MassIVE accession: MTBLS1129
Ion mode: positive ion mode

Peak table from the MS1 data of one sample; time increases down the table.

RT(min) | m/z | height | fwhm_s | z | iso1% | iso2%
2.74 | 400.583 | 8.3e3 | 2 | 3 | 62 | -
2.74 | 460.215 | 7.6e3 | 2 | - | - | -
2.74 | 487.726 | 6.1e3 | 2 | 2 | 80 | -
2.75 | 431.229 | 2.1e4 | 2 | - | - | -
2.75 | 539.284 | 2.0e4 | 2 | - | - | -
2.75 | 431.025 | 1.7e4 | 2 | - | - | -
2.75 | 717.702 | 1.5e4 | 2 | 3 | 102 | -
2.75 | 431.430 | 1.4e4 | 2 | - | - | -
2.75 | 371.136 | 1.1e4 | 2 | - | - | -
2.75 | 456.685 | 1.1e4 | 2 | - | - | -
2.75 | 874.408 | 8.6e3 | 2 | - | - | -
2.75 | 547.282 | 6.8e3 | 2 | - | - | -
2.75 | 487.971 | 6.7e3 | 2 | - | - | -
2.75 | 548.019 | 6.0e3 | 2 | 2 | 105 | -
2.75 | 351.699 | 5.3e3 | 2 | - | - | -
2.75 | 437.236 | 2.9e4 | 2 | 1 | 20 | -
2.75 | 599.389 | 2.8e4 | 2 | 1 | 34 | -
2.75 | 415.253 | 1.4e4 | 2 | - | - | -
2.75 | 300.197 | 1.3e4 | 3 | - | - | -
2.75 | 506.522 | 9.1e3 | 2 | 2 | 31 | -
2.75 | 694.864 | 7.9e3 | 2 | 2 | 87 | -
2.76 | 432.278 | 2.7e4 | 2 | - | - | -
2.76 | 343.537 | 2.7e4 | 2 | 3 | 60 | -
2.76 | 514.806 | 1.2e4 | 2 | 2 | 67 | -
2.76 | 360.222 | 8.6e3 | 2 | - | - | -
2.76 | 263.138 | 7.9e3 | 3 | - | - | -
2.76 | 788.882 | 6.5e3 | 2 | 2 | 91 | -
2.76 | 526.070 | 3.2e4 | 2 | - | - | -
2.76 | 525.665 | 3.0e4 | 2 | - | - | -
2.76 | 657.082 | 2.7e4 | 2 | 2 | 50 | -
2.76 | 526.266 | 2.3e4 | 3 | - | - | -
2.76 | 656.829 | 1.8e4 | 2 | 2 | 103 | -
2.76 | 343.129 | 8.4e3 | 2 | - | - | -
2.76 | 875.431 | 6.1e3 | 3 | - | - | -
2.76 | 370.855 | 5.3e3 | 2 | - | - | -
2.77 | 793.442 | 3.6e4 | 2 | 1 | 35 | 9
2.77 | 507.939 | 1.7e4 | 2 | 3 | 81 | -
2.77 | 536.800 | 1.7e4 | 3 | 2 | 38 | -
2.77 | 456.243 | 1.5e4 | 3 | - | - | -
2.77 | 456.488 | 1.3e4 | 2 | - | - | -
2.77 | 381.206 | 1.3e4 | 2 | - | - | -
2.77 | 381.456 | 9.6e3 | 2 | - | - | -
2.77 | 583.983 | 5.4e3 | 2 | - | - | -
2.78 | 416.200 | 3.5e4 | 2 | 2 | 42 | -
2.78 | 277.802 | 2.2e4 | 3 | 3 | 46 | -
2.78 | 495.767 | 2.0e4 | 2 | 2 | 47 | -
2.78 | 680.361 | 1.8e4 | 2 | 1 | 36 | -
2.78 | 456.235 | 1.6e4 | 3 | - | - | -
2.78 | 492.654 | 1.6e4 | 2 | - | - | -
2.78 | 356.685 | 1.2e4 | 2 | - | - | -
2.78 | 492.853 | 1.2e4 | 2 | - | - | -
2.78 | 593.329 | 1.2e4 | 2 | - | - | -
2.78 | 397.431 | 1.2e4 | 1 | - | - | -
2.78 | 492.447 | 1.1e4 | 2 | - | - | -
2.78 | 615.309 | 9.4e3 | 3 | 2 | 80 | -
2.78 | 446.263 | 7.9e3 | 3 | - | - | -
2.78 | 544.627 | 6.7e3 | 2 | 3 | 103 | -
2.78 | 398.735 | 6.3e3 | 1 | - | - | -
2.78 | 437.988 | 5.8e3 | 2 | - | - | -
2.78 | 273.955 | 5.8e3 | 9 | - | - | -
2.78 | 837.404 | 5.6e3 | 2 | - | - | -
2.78 | 248.223 | 1.1e4 | 2 | - | - | -
2.78 | 674.870 | 6.0e3 | 2 | 2 | 85 | -
2.78 | 408.212 | 6.0e3 | 3 | - | - | -
2.78 | 554.275 | 5.4e3 | 2 | - | - | -
2.78 | 683.358 | 5.3e3 | 2 | - | - | -
2.79 | 455.577 | 1.4e4 | 3 | 3 | 68 | -
2.79 | 328.224 | 8.7e3 | 3 | - | - | -
2.79 | 420.762 | 7.8e3 | 3 | 2 | 61 | -
2.79 | 641.655 | 6.8e3 | 1 | - | - | -
2.79 | 325.183 | 5.7e3 | 1 | - | - | -
2.80 | 501.284 | 2.1e4 | 1 | 2 | 48 | -
2.80 | 481.499 | 2.1e4 | 2 | - | - | -
2.80 | 476.225 | 1.1e4 | 2 | 3 | 79 | -
2.80 | 347.173 | 5.6e3 | 2 | - | - | -
2.80 | 462.254 | 3.2e4 | 2 | - | - | -
2.80 | 447.597 | 1.5e4 | 2 | 3 | 65 | -
2.80 | 609.816 | 1.2e4 | 3 | 2 | 65 | -
2.80 | 250.605 | 8.8e3 | 2 | - | - | -
2.80 | 400.883 | 7.2e3 | 2 | 3 | 96 | -
2.80 | 575.819 | 7.0e3 | 2 | - | - | -
2.80 | 423.232 | 6.2e3 | 2 | - | - | -
2.80 | 689.855 | 5.7e3 | 2 | - | - | -
2.81 | 530.759 | 1.0e4 | 2 | - | - | -
2.81 | 682.000 | 6.9e3 | 2 | 3 | 113 | -
2.81 | 551.783 | 6.8e3 | 2 | - | - | -
2.81 | 443.474 | 2.8e4 | 3 | - | - | -
2.81 | 772.411 | 6.1e3 | 3 | - | - | -
2.82 | 590.958 | 3.4e4 | 3 | 3 | 97 | -
2.82 | 443.716 | 3.0e4 | 2 | - | - | -
2.82 | 434.736 | 2.1e4 | 2 | - | - | -
2.82 | 585.632 | 1.8e4 | 2 | 3 | 108 | -
2.82 | 593.314 | 1.6e4 | 3 | 2 | 53 | -
2.82 | 443.966 | 1.6e4 | 3 | - | - | -
2.82 | 398.702 | 1.6e4 | 3 | 2 | 48 | -
2.82 | 519.781 | 1.6e4 | 2 | 2 | 61 | -
2.82 | 529.297 | 1.2e4 | 2 | 2 | 64 | -
2.82 | 603.603 | 1.0e4 | 2 | 3 | 95 | -
2.82 | 598.613 | 1.0e4 | 3 | 3 | 59 | -
2.82 | 430.234 | 1.0e4 | 2 | - | - | -
2.82 | 878.442 | 7.1e3 | 2 | 2 | 67 | -
2.82 | 453.208 | 6.9e3 | 3 | - | - | -
2.82 | 771.419 | 6.7e3 | 2 | - | - | -
2.82 | 513.309 | 6.5e3 | 2 | 2 | 50 | -
2.82 | 885.920 | 6.5e3 | 2 | 1 | 52 | -
2.82 | 772.422 | 6.0e3 | 3 | - | - | -
2.82 | 439.474 | 5.7e3 | 1 | 2 | 76 | -
2.82 | 313.173 | 5.3e3 | 2 | - | - | -
2.82 | 590.953 | 3.1e4 | 3 | 3 | 105 | -
2.82 | 548.284 | 1.3e4 | 3 | - | - | -
2.82 | 695.041 | 1.2e4 | 1 | 3 | 149 | -
2.82 | 598.287 | 9.1e3 | 3 | - | - | -
2.82 | 395.881 | 8.8e3 | 3 | 3 | 74 | -
2.82 | 513.303 | 7.8e3 | 3 | 2 | 42 | -
2.82 | 643.834 | 7.1e3 | 3 | 2 | 95 | -
2.82 | 239.966 | 6.7e3 | 42 | - | - | -
2.82 | 360.843 | 6.6e3 | 2 | - | - | -
2.82 | 540.757 | 6.4e3 | 2 | - | - | -
2.82 | 434.984 | 6.2e3 | 2 | - | - | -
2.83 | 561.323 | 1.0e4 | 2 | - | - | -
2.83 | 459.543 | 7.1e3 | 2 | - | - | -
2.83 | 272.933 | 7.0e3 | 9 | - | - | -
2.83 | 446.730 | 5.9e3 | 1 | - | - | -
2.83 | 670.321 | 2.6e4 | 2 | 2 | 74 | -
2.83 | 747.913 | 2.4e4 | 3 | 2 | 73 | -
2.83 | 511.596 | 1.2e4 | 2 | - | - | -
2.83 | 682.361 | 9.3e3 | 2 | 2 | 79 | -
2.83 | 383.947 | 7.0e3 | 2 | - | - | -
2.83 | 493.274 | 6.7e3 | 2 | - | - | -
2.83 | 552.967 | 6.0e3 | 2 | 3 | 69 | -
2.83 | 552.481 | 5.9e3 | 2 | - | - | -
2.83 | 512.261 | 5.8e3 | 2 | - | - | -
2.83 | 629.641 | 5.6e3 | 2 | - | - | -
2.83 | 690.363 | 5.5e3 | 4 | - | - | -
2.83 | 583.314 | 5.5e3 | 2 | - | - | -
2.84 | 476.306 | 2.6e4 | 2 | 1 | 21 | -
2.84 | 481.258 | 1.9e4 | 2 | - | - | -
2.84 | 539.785 | 9.7e3 | 4 | 2 | 68 | -
2.84 | 459.870 | 9.1e3 | 2 | 3 | 72 | -
2.84 | 585.811 | 8.0e3 | 2 | - | - | -
2.84 | 384.202 | 6.2e3 | 2 | - | - | -
2.84 | 461.477 | 5.7e3 | 2 | - | - | -
2.84 | 766.887 | 5.3e3 | 1 | - | - | -
2.84 | 601.985 | 2.9e4 | 2 | 3 | 116 | -
2.84 | 376.563 | 1.2e4 | 2 | 3 | 62 | -
2.84 | 607.737 | 1.0e4 | 2 | 2 | 61 | -
2.84 | 447.490 | 9.3e3 | 2 | - | - | -
2.84 | 405.494 | 7.9e3 | 2 | - | - | -
2.84 | 902.968 | 6.6e3 | 2 | - | - | -
2.84 | 586.813 | 5.7e3 | 2 | - | - | -
2.84 | 597.988 | 5.5e3 | 2 | - | - | -
2.85 | 451.742 | 3.3e4 | 2 | - | - | -
2.85 | 451.995 | 3.2e4 | 3 | - | - | -
2.85 | 307.483 | 1.6e4 | 3 | 2 | 24 | -
2.85 | 564.338 | 1.2e4 | 2 | 2 | 66 | -
2.85 | 588.766 | 1.1e4 | 2 | 2 | 71 | -
2.85 | 447.240 | 9.7e3 | 2 | - | - | -
2.85 | 431.997 | 9.4e3 | 3 | - | - | -
2.85 | 441.268 | 9.1e3 | 2 | - | - | -
2.85 | 461.227 | 6.1e3 | 2 | 2 | 81 | -
2.86 | 748.342 | 6.6e3 | 3 | - | - | -
2.86 | 541.757 | 6.0e3 | 3 | - | - | -
2.86 | 590.302 | 5.3e3 | 3 | - | - | -
2.86 | 554.267 | 3.3e4 | 2 | 3 | 92 | -
2.86 | 629.843 | 1.1e4 | 2 | 2 | 85 | -
2.86 | 645.335 | 1.1e4 | 3 | 2 | 69 | -
2.86 | 538.527 | 7.3e3 | 2 | - | - | -
2.86 | 831.391 | 6.5e3 | 2 | - | - | -
2.86 | 847.899 | 5.7e3 | 2 | 2 | 89 | -
2.86 | 425.438 | 5.4e3 | 2 | - | - | -
2.87 | 638.313 | 2.8e4 | 3 | 3 | 111 | -
2.87 | 454.243 | 2.0e4 | 2 | 3 | 70 | -
2.87 | 632.989 | 1.4e4 | 3 | 3 | 126 | -
2.87 | 751.903 | 1.2e4 | 2 | 2 | 83 | -
2.87 | 479.738 | 1.0e4 | 2 | - | - | -
2.87 | 500.192 | 9.4e3 | 2 | 2 | 43 | -
2.87 | 430.564 | 8.7e3 | 2 | 3 | 77 | -
2.87 | 961.424 | 8.5e3 | 2 | - | - | -
2.87 | 488.475 | 7.7e3 | 2 | - | - | -
2.87 | 680.855 | 7.4e3 | 3 | - | - | -
2.87 | 538.276 | 7.2e3 | 2 | 2 | 100 | -
2.87 | 948.973 | 6.7e3 | 2 | 2 | 107 | -
2.87 | 470.752 | 6.4e3 | 2 | - | - | -
2.87 | 465.500 | 6.1e3 | 2 | - | - | -
2.87 | 519.631 | 5.9e3 | 2 | 3 | 63 | -
2.87 | 633.988 | 5.9e3 | 2 | - | - | -
2.87 | 536.581 | 3.3e4 | 3 | 3 | 94 | -
2.87 | 937.987 | 2.6e4 | 2 | 2 | 119 | -
2.87 | 552.785 | 1.0e4 | 2 | - | - | -
2.87 | 465.251 | 1.0e4 | 2 | - | - | -
2.87 | 796.386 | 9.8e3 | 3 | 2 | 74 | -
2.87 | 645.978 | 9.6e3 | 2 | - | - | -
2.87 | 322.553 | 8.9e3 | 2 | - | - | -
2.87 | 488.722 | 8.7e3 | 3 | 2 | 39 | -
2.87 | 566.039 | 8.5e3 | 2 | - | - | -
2.87 | 383.593 | 8.4e3 | 2 | - | - | -
2.87 | 650.959 | 8.2e3 | 3 | - | - | -
2.87 | 442.560 | 8.2e3 | 2 | 3 | 64 | -
2.87 | 333.799 | 8.1e3 | 2 | - | - | -
2.87 | 549.233 | 7.9e3 | 1 | 3 | 99 | -
2.87 | 645.633 | 7.4e3 | 2 | - | - | -
2.87 | 777.863 | 7.2e3 | 3 | - | - | -
2.87 | 514.588 | 7.2e3 | 3 | - | - | -
2.87 | 552.537 | 7.1e3 | 2 | 2 | 96 | -
2.87 | 398.946 | 7.0e3 | 2 | - | - | -
2.87 | 663.340 | 6.9e3 | 3 | - | - | -
2.87 | 412.422 | 6.2e3 | 2 | - | - | -
2.87 | 815.358 | 6.1e3 | 2 | 2 | 69 | -
2.87 | 570.798 | 6.0e3 | 2 | - | - | -
2.87 | 957.468 | 5.9e3 | 2 | - | - | -
2.87 | 120.081 | 5.7e3 | 3 | - | - | -
2.88 | 520.798 | 2.1e4 | 3 | 1 | 30 | -
2.88 | 322.354 | 1.1e4 | 2 | - | - | -
2.88 | 804.363 | 1.1e4 | 2 | 2 | 101 | -
2.88 | 516.312 | 9.7e3 | 2 | - | - | -
2.88 | 531.256 | 8.2e3 | 3 | 3 | 105 | -
2.88 | 403.439 | 7.1e3 | 2 | - | - | -
2.88 | 823.838 | 5.4e3 | 2 | - | - | -
2.89 | 452.283 | 2.7e4 | 2 | 2 | 51 | -
2.89 | 520.804 | 2.1e4 | 2 | 2 | 69 | -
2.89 | 724.385 | 1.8e4 | 2 | 1 | 39 | -
2.89 | 580.827 | 1.1e4 | 2 | - | - | -
2.89 | 575.272 | 7.5e3 | 2 | 3 | 72 | -
2.89 | 562.628 | 3.8e4 | 2 | 3 | 94 | -
2.89 | 502.269 | 1.8e4 | 3 | 2 | 55 | -
2.89 | 523.270 | 1.0e4 | 2 | 2 | 75 | -
2.89 | 431.711 | 7.9e3 | 3 | - | - | -
2.89 | 694.348 | 7.4e3 | 2 | - | - | -
2.89 | 843.429 | 7.2e3 | 2 | 2 | 76 | -
2.89 | 431.961 | 6.7e3 | 2 | - | - | -
2.89 | 381.669 | 6.7e3 | 2 | - | - | -
2.90 | 681.378 | 1.3e4 | 2 | 2 | 86 | -
2.90 | 769.889 | 1.0e4 | 2 | 2 | 86 | -
2.90 | 588.958 | 9.7e3 | 2 | 3 | 103 | -
2.90 | 669.349 | 9.6e3 | 2 | 3 | 81 | -
2.90 | 514.262 | 7.2e3 | 2 | - | - | -
2.90 | 487.215 | 6.3e3 | 2 | - | - | -
2.90 | 513.601 | 1.6e4 | 2 | - | - | -
2.90 | 502.514 | 1.6e4 | 2 | 2 | 34 | -
2.90 | 462.743 | 1.2e4 | 2 | 2 | 53 | -
2.90 | 272.933 | 6.5e3 | 7 | - | - | -
2.90 | 232.927 | 5.6e3 | 5 | - | - | -
2.91 | 705.834 | 1.8e4 | 2 | 2 | 65 | -
2.91 | 553.328 | 1.6e4 | 2 | 2 | 62 | -
2.91 | 445.260 | 1.4e4 | 2 | - | - | -
2.91 | 583.543 | 1.0e4 | 2 | 2 | 84 | -
2.91 | 627.324 | 8.2e3 | 3 | - | - | -
2.91 | 445.511 | 7.2e3 | 2 | - | - | -
2.91 | 420.202 | 5.4e3 | 2 | - | - | -
2.91 | 423.258 | 2.2e4 | 2 | 2 | 51 | -
2.91 | 520.330 | 2.1e4 | 2 | - | - | -
2.91 | 626.831 | 1.5e4 | 2 | - | - | -
2.91 | 525.285 | 1.5e4 | 2 | - | - | -
2.91 | 584.043 | 8.7e3 | 2 | - | - | -
2.91 | 528.552 | 6.4e3 | 2 | - | - | -
2.91 | 430.869 | 5.6e3 | 2 | 3 | 62 | -
2.92 | 592.643 | 6.0e3 | 2 | - | - | -
2.92 | 239.969 | 5.8e3 | 2 | - | - | -
2.92 | 583.801 | 2.4e4 | 3 | 2 | 53 | -
2.92 | 394.862 | 1.9e4 | 2 | 3 | 54 | -
2.92 | 591.790 | 1.8e4 | 2 | 2 | 68 | -
2.92 | 593.297 | 6.1e3 | 2 | - | - | -
2.93 | 627.674 | 3.7e4 | 2 | 3 | 102 | -
2.93 | 471.761 | 2.2e4 | 2 | - | - | -
2.93 | 480.745 | 1.0e4 | 3 | - | - | -
2.93 | 480.494 | 9.6e3 | 2 | 2 | 70 | -
2.93 | 331.654 | 8.1e3 | 2 | - | - | -
2.93 | 640.331 | 7.3e3 | 3 | 3 | 77 | -
2.93 | 389.535 | 5.9e3 | 2 | 3 | 56 | -
2.93 | 408.741 | 5.6e3 | 2 | - | - | -
2.93 | 477.923 | 1.4e4 | 2 | 3 | 79 | -
2.93 | 603.999 | 6.1e3 | 3 | - | - | -
2.93 | 631.377 | 5.9e3 | 2 | - | - | -
2.93 | 798.432 | 5.8e3 | 2 | 2 | 75 | -
2.93 | 360.214 | 5.3e3 | 2 | - | - | -
2.94 | 564.320 | 1.9e4 | 2 | 2 | 75 | -
2.94 | 562.297 | 9.7e3 | 3 | - | - | -
2.94 | 421.972 | 8.8e3 | 2 | - | - | -
2.94 | 604.654 | 7.6e3 | 2 | - | - | -
2.94 | 506.509 | 7.1e3 | 2 | - | - | -
2.94 | 541.785 | 5.9e3 | 2 | 2 | 41 | -
2.94 | 528.789 | 1.4e4 | 2 | 2 | 61 | -
2.94 | 474.292 | 1.2e4 | 2 | - | - | -
2.94 | 343.539 | 9.4e3 | 2 | 3 | 61 | -
2.94 | 578.950 | 6.9e3 | 4 | 3 | 99 | -
2.94 | 591.278 | 6.3e3 | 2 | - | - | -
2.94 | 171.112 | 5.9e3 | 2 | - | - | -
2.95 | 441.270 | 2.4e4 | 2 | 2 | 49 | -
2.95 | 442.537 | 1.8e4 | 2 | 3 | 66 | -
2.95 | 690.784 | 1.8e4 | 2 | 2 | 78 | -
2.95 | 621.834 | 1.4e4 | 2 | 2 | 70 | -
2.95 | 433.968 | 1.4e4 | 2 | - | - | -
2.95 | 682.802 | 1.1e4 | 2 | 2 | 71 | -
2.95 | 255.943 | 1.1e4 | 67 | - | - | -
2.95 | 434.222 | 1.0e4 | 3 | - | - | -
2.95 | 401.241 | 7.3e3 | 2 | - | - | -
2.95 | 661.313 | 7.0e3 | 3 | 1 | 38 | -
2.95 | 629.815 | 5.8e3 | 3 | - | - | -
2.95 | 309.921 | 5.5e3 | 2 | - | - | -
2.95 | 345.898 | 3.4e4 | 2 | 2 | 28 | -
2.95 | 346.149 | 2.3e4 | 2 | - | - | -
2.95 | 375.170 | 2.1e4 | 2 | 2 | 40 | -
2.95 | 499.891 | 1.9e4 | 2 | 3 | 90 | -
2.95 | 598.776 | 1.8e4 | 2 | 2 | 67 | -
2.95 | 412.886 | 1.7e4 | 2 | 3 | 73 | -
2.95 | 448.431 | 1.6e4 | 2 | 3 | 53 | -
2.95 | 473.511 | 9.6e3 | 2 | - | - | -
2.95 | 434.216 | 9.3e3 | 3 | 2 | 45 | -
2.95 | 709.756 | 7.9e3 | 2 | 2 | 67 | -
2.95 | 627.302 | 7.5e3 | 2 | - | - | -
2.95 | 455.537 | 7.4e3 | 2 | 3 | 75 | -
2.95 | 411.840 | 7.2e3 | 2 | 3 | 80 | -
2.95 | 516.742 | 5.4e3 | 2 | - | - | -
2.96 | 375.422 | 1.7e4 | 2 | - | - | -
2.97 | 239.966 | 6.5e3 | 4 | - | - | -
2.97 | 564.358 | 1.5e4 | 2 | - | - | -
2.97 | 569.317 | 1.1e4 | 2 | - | - | -
2.97 | 606.847 | 7.1e3 | 2 | - | - | -
2.98 | 705.847 | 1.7e4 | 2 | 2 | 67 | -
2.98 | 503.227 | 8.5e3 | 2 | 2 | 49 | -
2.98 | 663.690 | 7.6e3 | 2 | - | - | -
2.98 | 441.297 | 2.3e4 | 2 | 2 | 50 | -
2.98 | 917.450 | 1.6e4 | 3 | 2 | 80 | -
2.98 | 497.772 | 1.6e4 | 2 | 2 | 71 | -
2.98 | 522.202 | 1.4e4 | 2 | 2 | 52 | -
2.98 | 624.620 | 1.3e4 | 2 | 3 | 103 | -
2.98 | 523.934 | 8.7e3 | 2 | - | - | -
2.98 | 578.286 | 8.1e3 | 4 | - | - | -
2.98 | 529.231 | 6.7e3 | 2 | - | - | -
2.99 | 459.982 | 3.4e4 | 2 | - | - | -
2.99 | 468.965 | 2.4e4 | 2 | - | - | -
2.99 | 468.717 | 2.0e4 | 2 | 2 | 71 | -
2.99 | 612.969 | 1.8e4 | 2 | - | - | -
2.99 | 613.313 | 9.2e3 | 3 | - | - | -
2.99 | 607.782 | 8.7e3 | 1 | 2 | 62 | -
2.99 | 374.227 | 7.8e3 | 2 | - | - | -
2.99 | 452.885 | 7.2e3 | 2 | - | - | -
2.99 | 375.376 | 6.6e3 | 1 | - | - | -
2.99 | 177.955 | 5.5e3 | 7 | - | - | -
2.99 | 453.213 | 5.5e3 | 2 | - | - | -
3.00 | 405.523 | 2.1e4 | 2 | 3 | 78 | -
3.00 | 684.812 | 6.8e3 | 2 | - | - | -
3.00 | 436.756 | 6.0e3 | 2 | - | - | -
3.00 | 183.186 | 5.9e3 | 2 | - | - | -
3.00 | 436.915 | 1.2e4 | 2 | 3 | 127 | -
3.00 | 611.314 | 8.0e3 | 2 | 2 | 68 | -
3.01 | 524.779 | 7.1e3 | 3 | - | - | -
3.01 | 783.359 | 8.7e3 | 2 | 2 | 98 | -
3.01 | 660.360 | 7.6e3 | 2 | 2 | 76 | -
3.01 | 496.615 | 6.8e3 | 2 | - | - | -
3.01 | 538.626 | 6.0e3 | 2 | - | - | -
3.02 | 241.978 | 3.1e4 | 2 | - | - | -
3.02 | 101.949 | 9.7e3 | 4 | - | - | -
3.02 | 231.907 | 9.2e3 | 34 | - | - | -
3.02 | 508.026 | 1.6e4 | 2 | - | - | -
3.02 | 507.776 | 1.4e4 | 3 | 2 | 65 | -
3.02 | 765.380 | 1.0e4 | 2 | 1 | 33 | -
3.02 | 617.332 | 7.4e3 | 3 | - | - | -
3.02 | 676.698 | 6.4e3 | 2 | - | - | -
3.03 | 652.025 | 1.3e4 | 2 | 3 | 112 | -
3.03 | 617.594 | 9.7e3 | 2 | - | - | -
3.03 | 830.418 | 2.1e4 | 2 | 2 | 86 | -
3.03 | 425.204 | 1.4e4 | 2 | 2 | 42 | -
3.03 | 472.772 | 1.2e4 | 3 | - | - | -
3.03 | 582.962 | 6.4e3 | 2 | 3 | 89 | -
3.04 | 566.601 | 1.6e4 | 2 | 3 | 87 | -
3.04 | 425.454 | 1.2e4 | 2 | - | - | -
3.04 | 547.952 | 5.8e3 | 1 | - | - | -
3.04 | 849.387 | 5.6e3 | 2 | - | - | -
3.04 | 665.348 | 1.3e4 | 2 | 1 | 43 | -
3.04 | 274.137 | 1.2e4 | 2 | - | - | -
3.05 | 527.760 | 2.6e4 | 2 | 2 | 58 | -
3.05 | 646.843 | 1.4e4 | 2 | 2 | 78 | -
3.05 | 255.945 | 1.0e4 | 4 | - | - | -
3.05 | 272.933 | 7.0e3 | 2 | - | - | -
3.05 | 236.999 | 5.4e3 | 3 | - | - | -
3.05 | 457.256 | 1.2e4 | 2 | - | - | -
3.05 | 798.863 | 6.3e3 | 2 | 2 | 90 | -
3.06 | 779.896 | 2.9e4 | 2 | 2 | 81 | -
3.06 | 532.913 | 1.6e4 | 2 | 3 | 104 | -
3.06 | 400.195 | 1.4e4 | 2 | - | - | -
3.06 | 457.011 | 1.2e4 | 2 | 2 | 64 | -
3.06 | 549.275 | 6.2e3 | 2 | - | - | -
3.06 | 400.443 | 5.4e3 | 2 | - | - | -
3.06 | 719.382 | 1.7e4 | 3 | 3 | 112 | -
3.06 | 540.539 | 1.5e4 | 2 | - | - | -
3.06 | 633.825 | 8.2e3 | 2 | 2 | 43 | -
3.06 | 678.856 | 7.3e3 | 2 | 2 | 89 | -
3.06 | 549.525 | 5.8e3 | 2 | - | - | -
3.06 | 490.929 | 5.5e3 | 3 | - | - | -
3.06 | 634.080 | 5.3e3 | 2 | - | - | -
3.07 | 364.649 | 1.6e4 | 2 | 2 | 40 | -
3.07 | 609.806 | 9.8e3 | 2 | 2 | 49 | -
3.07 | 609.557 | 7.0e3 | 2 | 2 | 80 | -
3.07 | 408.208 | 6.5e3 | 2 | - | - | -
3.07 | 365.421 | 6.4e3 | 1 | - | - | -
3.07 | 817.940 | 6.3e3 | 2 | 2 | 117 | -
3.07 | 662.803 | 6.0e3 | 2 | - | - | -
3.08 | 491.941 | 3.2e4 | 2 | 3 | 74 | -
3.08 | 690.344 | 3.1e4 | 2 | 1 | 34 | -
